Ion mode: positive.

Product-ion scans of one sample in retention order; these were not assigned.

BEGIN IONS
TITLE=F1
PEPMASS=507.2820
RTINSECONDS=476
95.091 2
126.009 2
251.945 5
252.967 3
264.985 2
277.991 2
291.977 3
292.981 9
293.991 3
305.987 14
307.002 2
320.009 6
334.023 5
348.040 4
362.056 2
390.086 72
391.094 7
392.094 2
408.092 3
445.128 4
463.136 2
507.284 100
END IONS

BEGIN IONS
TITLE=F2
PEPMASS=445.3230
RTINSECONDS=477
91.060 32
93.074 58
95.089 48
105.074 100
107.088 46
119.090 78
131.090 41
133.109 51
141.072 24
143.091 39
145.108 80
147.124 27
157.105 45
159.122 37
169.107 35
171.123 35
183.123 53
185.138 48
195.122 37
197.137 34
199.153 40
221.133 27
END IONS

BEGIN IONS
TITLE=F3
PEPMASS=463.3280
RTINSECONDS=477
91.058 81
93.074 66
95.089 70
105.074 81
107.090 80
119.092 66
129.075 35
131.090 52
133.106 45
143.089 45
145.105 100
155.092 77
157.105 52
159.122 47
169.105 56
183.121 71
185.141 38
195.120 49
197.138 39
209.140 49
221.139 32
235.155 37
END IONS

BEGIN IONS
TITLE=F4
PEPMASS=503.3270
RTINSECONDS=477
91.061 4
105.072 6
111.086 3
131.091 3
133.107 7
134.109 3
167.083 2
228.139 3
330.111 2
389.247 7
390.253 3
414.851 2
441.321 9
442.333 3
459.336 100
459.417 2
460.341 25
462.341 3
503.327 36
END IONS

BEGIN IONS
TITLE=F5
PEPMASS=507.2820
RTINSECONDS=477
250.945 1
251.953 2
252.968 2
273.125 1
291.979 1
292.982 11
293.985 3
294.002 1
305.992 8
306.991 1
320.001 2
334.019 9
348.043 5
359.193 1
390.085 44
391.086 7
417.114 1
445.135 2
507.284 100
END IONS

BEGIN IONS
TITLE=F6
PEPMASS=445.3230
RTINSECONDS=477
91.055 32
93.073 39
95.089 57
105.073 100
107.089 28
119.090 60
128.066 26
131.089 62
133.106 67
143.091 45
145.106 73
155.091 28
157.106 32
171.122 46
181.107 25
182.113 32
183.125 38
185.142 24
209.138 37
211.156 25
221.143 28
223.157 28
END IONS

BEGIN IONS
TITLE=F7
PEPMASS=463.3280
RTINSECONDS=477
91.057 61
93.073 40
95.091 37
105.074 100
107.091 50
117.074 33
119.091 66
129.074 34
131.092 39
133.105 34
143.090 39
145.107 70
147.123 34
155.090 41
157.105 28
171.121 61
183.124 40
185.140 36
195.123 58
197.139 38
199.156 29
209.135 37
END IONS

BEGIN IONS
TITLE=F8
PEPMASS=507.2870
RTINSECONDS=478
119.087 1
133.100 1
251.950 1
252.958 2
291.971 3
292.980 4
293.984 1
305.986 5
306.984 2
320.000 1
334.019 5
348.038 2
349.038 1
356.092 1
359.196 2
360.191 1
390.085 29
391.088 3
392.081 1
409.091 1
445.133 1
507.282 100
END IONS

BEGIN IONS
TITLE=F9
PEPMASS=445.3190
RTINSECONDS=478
91.059 54
93.075 49
95.088 53
105.074 100
107.088 29
117.073 34
119.088 37
129.076 25
131.090 25
133.106 29
141.076 23
143.089 26
145.106 44
147.125 23
155.092 29
169.107 28
171.124 38
181.105 28
183.122 50
185.142 26
195.121 32
197.140 34
END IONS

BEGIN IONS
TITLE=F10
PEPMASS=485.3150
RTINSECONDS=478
79.057 2
91.059 40
92.065 3
104.068 4
105.074 23
106.078 3
127.073 3
133.107 100
134.108 14
147.082 7
149.103 3
END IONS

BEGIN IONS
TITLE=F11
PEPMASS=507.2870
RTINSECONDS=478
220.997 1
253.150 1
291.980 3
292.984 3
293.993 2
305.989 5
320.010 3
334.022 3
348.037 1
359.197 1
390.087 18
391.087 3
392.074 1
408.102 1
424.264 1
446.118 1
472.114 1
491.281 1
501.131 1
507.285 100
END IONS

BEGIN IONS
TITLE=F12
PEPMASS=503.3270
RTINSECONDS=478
50.012 7
91.055 11
102.059 6
103.039 13
105.077 18
111.086 15
133.106 38
149.108 8
161.096 8
163.080 6
187.157 11
196.206 12
239.164 6
285.041 13
309.043 7
371.929 6
376.982 8
379.198 13
441.330 14
459.334 100
460.346 42
503.324 21
END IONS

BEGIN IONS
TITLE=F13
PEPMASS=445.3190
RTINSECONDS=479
91.058 43
93.074 72
95.088 47
105.074 100
117.073 38
119.091 72
131.090 58
133.105 50
143.091 75
145.108 96
146.113 39
147.123 41
155.089 87
157.105 64
159.120 41
181.107 48
183.120 48
185.140 40
195.120 47
197.135 47
199.153 43
223.155 37
END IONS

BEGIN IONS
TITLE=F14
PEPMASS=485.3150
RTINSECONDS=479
91.058 41
92.061 5
103.059 4
105.074 19
106.075 5
133.106 100
134.109 14
147.083 5
154.094 5
167.082 2
END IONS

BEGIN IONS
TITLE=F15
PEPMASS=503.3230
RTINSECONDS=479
79.061 13
91.060 19
95.091 17
101.997 8
119.086 14
133.099 19
133.114 15
142.130 16
149.099 16
154.096 11
171.098 10
191.017 12
217.144 13
218.115 13
239.185 9
294.079 11
359.195 9
379.009 10
389.256 29
459.331 100
460.336 42
503.323 92
END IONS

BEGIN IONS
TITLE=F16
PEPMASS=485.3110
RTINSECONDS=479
69.040 4
91.059 33
103.057 3
105.073 34
133.106 100
134.108 9
134.128 4
147.085 4
149.100 5
END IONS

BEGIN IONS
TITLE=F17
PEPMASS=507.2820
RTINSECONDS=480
91.053 1
109.106 1
133.106 2
206.996 1
208.002 1
251.959 2
292.922 2
292.983 5
293.988 3
294.988 1
305.990 4
319.010 1
334.030 2
348.040 2
351.900 1
359.191 2
360.270 1
390.086 24
391.082 1
391.100 2
391.115 1
507.285 100
END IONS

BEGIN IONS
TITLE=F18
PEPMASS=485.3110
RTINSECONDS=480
89.057 2
91.058 29
92.065 3
93.077 3
102.050 2
104.065 3
105.071 34
133.106 100
134.108 10
141.068 2
147.089 2
150.064 3
153.098 3
281.254 3
383.039 3
390.095 4
END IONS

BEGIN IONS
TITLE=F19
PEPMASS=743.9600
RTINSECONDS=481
89.063 6
95.085 1
111.049 1
179.192 1
276.124 3
295.192 1
303.056 2
309.284 7
310.296 2
312.248 2
359.282 2
450.272 1
456.086 2
535.504 2
561.154 2
564.223 1
604.364 4
625.348 3
632.720 2
676.483 1
725.217 2
743.962 100
END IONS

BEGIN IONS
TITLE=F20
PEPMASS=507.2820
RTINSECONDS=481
86.101 2
102.060 2
172.120 2
201.032 2
248.075 1
252.958 2
283.206 3
292.986 4
293.991 2
305.990 7
320.008 5
323.080 1
334.025 8
348.044 3
349.049 2
359.182 2
369.917 1
390.089 26
391.077 1
445.139 1
497.211 2
507.283 100
END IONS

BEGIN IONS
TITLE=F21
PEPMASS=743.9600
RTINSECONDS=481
55.055 2
95.088 5
131.055 2
133.094 4
147.015 2
152.114 3
154.033 2
155.085 2
177.104 2
198.091 2
245.112 3
309.284 7
437.175 3
499.404 2
523.460 2
525.494 2
583.197 3
595.213 2
599.792 2
650.736 2
682.372 2
743.963 100
END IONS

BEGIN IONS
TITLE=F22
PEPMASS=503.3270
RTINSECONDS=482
84.048 14
103.059 6
106.077 8
134.109 10
149.094 9
149.128 6
150.061 30
150.106 6
165.053 18
170.118 6
185.175 7
186.128 9
239.184 8
312.991 7
361.230 8
389.254 14
441.308 9
441.337 11
459.327 66
460.353 16
473.297 10
503.323 100
END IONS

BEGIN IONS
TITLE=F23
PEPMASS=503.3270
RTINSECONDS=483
86.103 14
93.078 8
102.053 23
133.104 37
149.103 11
159.124 12
161.136 12
195.125 9
201.083 7
209.138 8
379.241 8
389.309 15
407.815 9
441.324 34
442.328 9
445.320 7
459.308 14
459.331 50
460.337 33
463.320 9
470.242 8
503.322 100
END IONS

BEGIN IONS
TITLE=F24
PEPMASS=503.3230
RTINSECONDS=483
121.092 4
149.101 12
230.115 9
353.266 4
375.992 7
388.120 6
389.263 28
390.251 7
404.132 5
426.011 5
439.282 4
441.315 10
442.080 4
442.111 5
442.335 7
459.333 59
459.526 6
460.335 34
462.315 4
485.309 14
486.320 6
503.323 100
END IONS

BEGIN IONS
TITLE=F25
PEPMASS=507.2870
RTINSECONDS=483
93.073 6
111.080 10
133.109 6
185.142 5
214.752 10
217.129 5
252.957 6
291.971 8
292.988 14
311.882 6
320.007 5
323.068 8
334.021 21
334.045 6
365.193 9
390.084 50
391.077 9
391.096 7
447.087 7
466.136 5
469.024 5
507.282 100
END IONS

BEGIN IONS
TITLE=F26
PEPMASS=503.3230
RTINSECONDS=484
83.054 17
87.106 9
93.074 12
109.099 7
133.107 12
134.111 7
135.030 10
184.132 7
198.132 8
291.160 8
310.207 10
314.212 11
322.223 7
379.976 9
389.257 35
393.167 8
441.312 11
459.335 43
460.328 12
477.934 7
485.308 16
503.323 100
END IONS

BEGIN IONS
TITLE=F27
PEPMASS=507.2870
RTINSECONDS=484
84.048 7
86.098 15
105.070 8
106.052 8
130.051 10
165.139 9
170.910 12
172.118 6
251.960 7
291.861 6
291.976 7
292.984 20
305.994 11
334.029 15
350.115 6
362.083 7
390.086 51
391.084 18
392.337 8
463.143 9
491.131 6
507.284 100
END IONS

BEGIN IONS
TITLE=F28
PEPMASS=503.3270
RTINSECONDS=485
117.076 4
143.084 13
149.109 5
150.110 4
164.003 4
165.073 4
185.141 8
211.160 5
217.140 4
285.213 4
305.987 4
311.173 4
389.251 11
389.275 11
413.115 4
441.326 28
442.324 7
459.333 26
461.336 11
468.303 4
485.313 10
503.322 100
END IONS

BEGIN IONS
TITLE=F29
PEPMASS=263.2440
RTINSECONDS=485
67.058 39
68.059 11
77.042 54
79.058 40
81.072 100
82.077 16
83.092 21
91.058 72
93.073 60
95.090 87
96.092 15
97.072 10
104.065 9
105.075 49
107.090 25
109.110 13
118.085 9
119.075 12
133.107 22
136.062 13
149.131 11
204.105 12
END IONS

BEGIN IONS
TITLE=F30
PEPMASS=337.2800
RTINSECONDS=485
67.059 23
77.041 30
79.057 65
80.061 14
81.075 100
83.088 14
91.058 35
93.074 42
95.087 73
95.104 18
96.092 14
105.076 26
107.088 14
109.106 28
121.102 42
125.097 19
128.065 21
133.105 35
135.123 19
137.138 19
143.094 14
171.111 24
END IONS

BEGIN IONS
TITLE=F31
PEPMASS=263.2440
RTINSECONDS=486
65.043 10
67.058 6
67.101 5
77.042 31
79.059 40
81.073 100
82.077 21
83.089 24
91.057 68
92.055 9
93.074 26
95.090 74
95.130 10
98.067 9
103.058 9
109.099 6
109.107 10
119.091 15
121.102 31
134.110 8
147.135 5
210.156 6
END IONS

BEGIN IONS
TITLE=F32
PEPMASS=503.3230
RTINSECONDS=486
67.051 10
79.059 15
91.058 43
103.035 13
104.066 9
105.073 8
111.090 9
127.082 17
133.106 100
134.108 9
149.100 46
150.103 28
185.028 8
226.998 8
270.128 9
389.254 8
390.262 11
458.413 7
459.338 8
461.338 8
485.302 7
503.325 49
END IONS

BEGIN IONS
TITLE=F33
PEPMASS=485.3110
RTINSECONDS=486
91.058 65
92.062 3
104.066 4
105.074 11
133.106 100
134.110 8
147.087 3
149.102 2
END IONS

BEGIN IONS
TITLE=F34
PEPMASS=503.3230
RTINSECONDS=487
79.059 6
85.066 11
91.059 38
105.073 7
111.080 11
127.078 11
129.061 6
133.106 100
134.114 13
147.086 5
149.099 50
150.106 7
153.095 7
171.106 13
359.188 5
390.262 6
441.325 8
442.324 9
459.342 7
460.346 5
486.324 5
503.327 14
END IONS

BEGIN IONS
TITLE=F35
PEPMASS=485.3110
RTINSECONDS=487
91.058 70
92.062 4
104.066 3
105.074 15
133.106 100
134.110 9
147.085 2
149.102 2
END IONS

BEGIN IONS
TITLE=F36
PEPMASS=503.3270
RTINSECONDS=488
79.056 8
81.075 4
85.070 4
86.030 5
91.058 30
92.061 6
104.066 3
105.075 8
107.086 3
109.069 4
111.083 14
127.078 9
129.096 6
133.105 100
134.108 13
147.083 6
149.101 36
150.106 5
153.097 6
157.108 5
389.242 3
503.326 7
END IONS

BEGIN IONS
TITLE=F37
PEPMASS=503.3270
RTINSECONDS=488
79.059 6
81.040 4
85.031 3
85.074 7
91.058 50
93.075 5
105.065 4
105.075 10
109.068 4
111.085 16
125.103 6
127.080 16
133.106 100
134.110 29
149.101 47
150.104 7
153.096 11
171.107 9
389.251 6
459.339 5
485.306 4
503.320 10
END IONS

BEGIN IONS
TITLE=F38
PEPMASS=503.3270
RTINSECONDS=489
79.058 6
81.074 9
85.031 5
85.071 6
91.058 34
93.072 7
99.084 4
105.074 16
107.090 4
109.069 9
111.085 13
127.079 10
129.095 5
133.106 100
134.109 11
147.084 4
149.101 50
153.095 6
171.106 4
441.325 7
459.339 4
461.345 5
END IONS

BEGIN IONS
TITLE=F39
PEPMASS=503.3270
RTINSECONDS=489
77.042 4
79.058 12
81.076 10
85.070 7
91.058 49
105.073 16
107.090 4
109.069 7
111.082 14
127.079 16
129.098 4
133.106 100
134.108 7
135.084 4
147.087 11
149.100 61
150.105 15
153.095 7
171.108 8
389.252 8
459.333 4
503.330 17
END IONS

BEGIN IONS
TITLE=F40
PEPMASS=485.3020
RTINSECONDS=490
91.058 67
92.062 5
104.066 5
105.074 18
133.106 100
133.137 4
134.109 11
147.085 4
149.101 3
END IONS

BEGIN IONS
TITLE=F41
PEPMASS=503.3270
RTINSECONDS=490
79.059 8
81.075 7
83.054 5
85.069 10
91.058 45
105.074 8
106.076 4
107.053 4
109.070 8
111.083 7
127.077 13
133.106 100
134.113 15
147.082 4
149.101 51
150.103 4
153.097 7
389.256 10
441.326 6
459.329 8
485.330 4
503.328 17
END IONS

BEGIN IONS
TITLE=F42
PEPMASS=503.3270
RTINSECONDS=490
79.059 14
81.073 8
83.090 4
85.067 10
91.058 28
92.063 5
93.076 5
105.074 9
107.094 5
111.085 10
119.083 5
127.080 11
133.106 100
134.108 20
147.086 6
149.101 49
150.106 10
153.094 9
171.106 5
217.098 7
389.252 7
503.322 11
END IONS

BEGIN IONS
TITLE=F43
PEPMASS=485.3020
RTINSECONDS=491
91.058 65
92.062 4
104.066 5
105.074 17
133.106 100
133.137 4
134.110 12
147.085 4
149.101 3
END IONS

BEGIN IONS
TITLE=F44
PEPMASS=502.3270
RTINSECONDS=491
69.036 3
77.042 4
81.074 4
85.068 5
91.059 50
95.053 5
97.033 3
104.062 4
105.073 12
107.092 3
109.070 4
111.086 7
127.079 12
133.106 100
134.110 7
147.086 6
149.102 52
150.106 4
153.096 9
171.112 10
389.258 5
441.318 4
END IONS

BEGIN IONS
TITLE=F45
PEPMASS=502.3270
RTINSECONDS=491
79.058 9
81.074 5
85.071 4
91.057 33
92.062 4
93.072 5
95.091 4
97.034 4
105.076 9
107.090 3
109.068 6
111.086 11
127.076 9
133.105 100
134.110 10
147.083 3
149.101 41
150.106 4
153.097 13
171.106 6
389.247 3
459.336 5
END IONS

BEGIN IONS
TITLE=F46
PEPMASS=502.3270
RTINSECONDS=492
79.058 5
81.074 4
85.033 3
85.069 6
91.059 35
93.074 5
97.068 3
99.048 3
105.076 6
109.070 6
111.085 11
125.100 3
127.080 17
129.098 3
133.106 100
134.110 9
147.087 3
149.101 51
150.105 4
153.095 7
171.108 4
389.258 3
END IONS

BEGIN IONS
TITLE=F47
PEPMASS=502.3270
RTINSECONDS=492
77.043 3
79.059 3
81.039 4
81.073 9
85.033 3
85.070 4
91.058 42
92.060 3
93.073 6
103.061 3
105.075 8
111.085 12
127.081 11
133.106 100
134.111 11
135.084 3
147.085 4
149.101 48
150.104 3
153.096 11
171.108 11
389.256 3
END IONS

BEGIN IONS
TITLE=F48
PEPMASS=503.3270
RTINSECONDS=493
69.074 4
79.059 4
81.073 6
85.068 5
91.059 35
93.074 6
104.068 4
105.075 8
109.067 9
111.086 11
127.079 14
129.098 6
133.106 100
134.109 15
149.101 68
150.103 6
153.097 9
171.109 9
428.285 5
441.328 11
459.330 4
503.326 24
END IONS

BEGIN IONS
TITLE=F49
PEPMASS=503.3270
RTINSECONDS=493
79.058 8
81.074 6
85.031 5
85.068 6
91.058 50
103.057 5
104.066 8
105.075 7
109.067 8
111.084 8
125.100 6
127.080 16
133.106 100
134.108 10
147.085 6
149.101 50
150.105 13
153.094 11
171.105 9
389.250 11
441.332 7
503.324 26
END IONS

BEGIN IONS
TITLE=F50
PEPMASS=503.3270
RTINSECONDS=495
91.059 25
97.066 7
105.074 8
111.084 8
127.079 7
133.106 40
134.108 8
147.084 5
149.101 30
171.109 6
310.191 5
389.254 54
390.256 12
404.239 5
441.328 34
442.328 10
459.326 16
459.349 6
460.345 8
485.311 16
486.322 6
503.325 100
END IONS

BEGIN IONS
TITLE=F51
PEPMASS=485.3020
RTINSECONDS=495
91.058 60
92.061 4
104.066 4
105.074 14
133.106 100
134.109 9
147.085 3
149.101 2
END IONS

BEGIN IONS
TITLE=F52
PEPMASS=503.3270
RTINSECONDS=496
80.063 2
81.074 3
91.059 15
93.075 3
105.073 4
111.083 2
127.079 4
133.106 27
134.109 4
147.087 3
149.101 13
153.097 4
309.186 4
389.256 57
390.257 13
441.325 42
442.331 12
459.334 21
460.342 9
485.314 15
486.312 6
503.326 100
END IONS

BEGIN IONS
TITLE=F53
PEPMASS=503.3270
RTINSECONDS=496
127.082 2
133.106 9
149.101 4
164.053 1
185.094 2
291.176 1
309.188 6
360.252 2
378.261 2
389.255 54
390.256 13
441.323 29
442.326 6
459.334 23
460.335 8
485.315 16
486.317 4
503.323 100
END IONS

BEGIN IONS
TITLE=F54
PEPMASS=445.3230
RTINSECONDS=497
91.058 63
93.074 53
95.090 35
105.074 100
107.090 42
117.074 42
119.091 71
129.075 25
131.090 45
133.106 42
143.090 56
145.107 84
155.090 36
157.106 38
159.122 25
169.107 33
171.122 29
181.106 29
183.123 35
185.139 35
195.122 37
197.138 29
END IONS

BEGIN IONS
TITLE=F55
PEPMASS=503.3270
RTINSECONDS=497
79.056 2
85.033 2
91.058 7
105.072 3
111.084 2
127.081 2
131.092 1
133.107 10
134.110 2
149.100 7
309.194 9
389.256 55
390.260 10
391.264 2
441.323 27
442.330 11
443.332 2
459.333 26
460.335 5
485.315 15
486.316 4
503.326 100
END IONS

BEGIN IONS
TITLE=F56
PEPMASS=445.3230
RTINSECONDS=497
91.058 77
93.074 65
95.090 31
105.074 96
107.088 56
117.074 42
119.091 58
129.074 33
131.090 72
133.106 44
143.091 73
145.106 100
155.089 32
157.105 54
169.107 37
171.122 43
183.122 52
195.123 41
197.138 59
207.125 35
209.138 35
221.140 36
END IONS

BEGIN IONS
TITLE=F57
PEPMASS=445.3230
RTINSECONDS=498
91.058 92
93.074 76
105.074 100
107.089 44
117.075 51
119.090 48
131.090 67
133.105 42
141.074 34
143.091 74
145.106 86
147.122 35
155.090 58
157.106 55
159.121 56
169.107 62
171.123 35
183.120 57
185.137 39
195.121 67
197.138 34
235.163 33
END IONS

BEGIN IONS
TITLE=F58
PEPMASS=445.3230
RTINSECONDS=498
91.058 66
93.074 78
95.089 40
105.074 100
107.090 53
119.090 66
129.072 38
131.090 56
133.105 49
141.074 34
143.088 59
145.106 78
157.107 48
159.122 35
169.105 49
171.122 71
181.106 44
183.122 67
195.121 62
197.139 39
209.138 42
221.135 31
END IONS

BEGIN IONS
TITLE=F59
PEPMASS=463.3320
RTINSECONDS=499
81.075 26
91.059 56
93.074 64
95.089 57
105.075 84
107.090 50
119.090 59
121.068 24
121.104 29
129.074 29
131.090 39
133.107 42
143.090 47
145.105 100
157.107 37
159.122 36
171.124 26
173.135 25
183.122 55
185.139 37
195.122 30
197.141 31
END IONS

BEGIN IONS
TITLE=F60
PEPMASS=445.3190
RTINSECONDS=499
91.058 63
93.074 67
95.091 26
105.075 83
107.089 30
119.090 41
131.090 63
133.105 44
143.090 71
145.106 100
147.121 25
155.091 30
157.103 54
159.120 42
167.089 28
169.106 37
171.121 31
181.108 30
183.121 53
185.136 38
195.123 25
197.139 35
END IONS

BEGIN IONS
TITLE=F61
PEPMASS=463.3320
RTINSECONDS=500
81.075 31
91.057 72
93.073 67
95.090 56
105.074 100
107.089 52
117.073 32
119.089 89
131.090 57
133.107 65
143.091 48
145.106 91
147.122 33
155.091 37
157.107 45
159.121 44
169.108 47
171.122 52
183.124 40
185.138 45
195.122 37
197.140 46
END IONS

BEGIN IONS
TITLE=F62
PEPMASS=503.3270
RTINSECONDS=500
85.070 2
91.059 6
105.074 5
133.106 14
135.090 2
149.098 2
152.007 1
199.143 2
291.181 1
309.189 4
340.143 2
389.255 51
390.257 13
441.325 28
442.335 9
458.303 2
459.333 21
460.337 4
485.313 16
486.317 10
487.314 1
503.325 100
END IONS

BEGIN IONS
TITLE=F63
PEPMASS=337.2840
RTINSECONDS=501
67.058 34
77.041 23
79.058 45
81.073 91
82.078 6
83.088 6
91.058 48
93.073 32
95.090 100
96.091 9
97.068 5
105.074 29
107.090 17
109.105 29
110.108 4
119.093 6
121.106 4
123.088 4
123.122 14
133.103 7
137.140 5
147.122 5
END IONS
